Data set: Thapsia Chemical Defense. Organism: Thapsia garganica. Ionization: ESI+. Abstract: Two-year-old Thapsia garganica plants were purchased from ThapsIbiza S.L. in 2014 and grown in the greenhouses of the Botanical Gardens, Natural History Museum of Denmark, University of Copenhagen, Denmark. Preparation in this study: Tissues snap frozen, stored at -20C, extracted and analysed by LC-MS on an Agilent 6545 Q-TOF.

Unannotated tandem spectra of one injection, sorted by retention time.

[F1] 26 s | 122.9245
       m/e  abundance
=====================
    40.986        100
   118.160         13
    52.493          3

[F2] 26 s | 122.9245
       m/e  abundance
=====================
    53.037        100
    53.065          4

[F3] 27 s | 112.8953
       m/e  abundance
=====================
   112.893        100
    52.083         49
   110.921         46
    48.531         29

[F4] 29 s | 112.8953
       m/e  abundance
=====================
    64.296        100

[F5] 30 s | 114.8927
       m/e  abundance
=====================
   114.891        100
    59.097          4

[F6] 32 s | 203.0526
       m/e  abundance
=====================
   203.055        100
    70.066         75
    45.032         49
    40.961         19

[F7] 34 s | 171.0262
       m/e  abundance
=====================
   171.026        100
    98.976         17
    84.081         14
    99.012          1

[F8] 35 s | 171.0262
       m/e  abundance
=====================
    78.355        100
    80.722         43

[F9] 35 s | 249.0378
       m/e  abundance
=====================
   110.974        100
    68.981         52
    74.094         38
    68.997         11
    74.109          8
   111.039          4
    53.970          4
   111.024          3

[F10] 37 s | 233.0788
       m/e  abundance
=====================
   233.079        100
    40.960         10
    82.981          5
   153.126          4
   143.949          3
   174.011          3
   198.093          2
   143.963          1
   195.934          1
   215.141          1
    40.983          1
    83.011          1

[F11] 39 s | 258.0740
       m/e  abundance
=====================
    87.959        100
    79.037         96
    98.975         88
    69.923         53
    94.978         44
    55.934         41
    73.026         16
    79.082         10
    69.946          8
   124.075          8
   150.074          7
   233.253          6
    88.008          6

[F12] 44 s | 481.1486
       m/e  abundance
=====================
   481.145        100
   180.101         43
   336.982         22
   301.927         11
   377.002         10
   364.053          8
   180.923          4
   180.171          4
   446.085          3
   349.389          3
   231.119          2
   301.075          2
   395.057          1
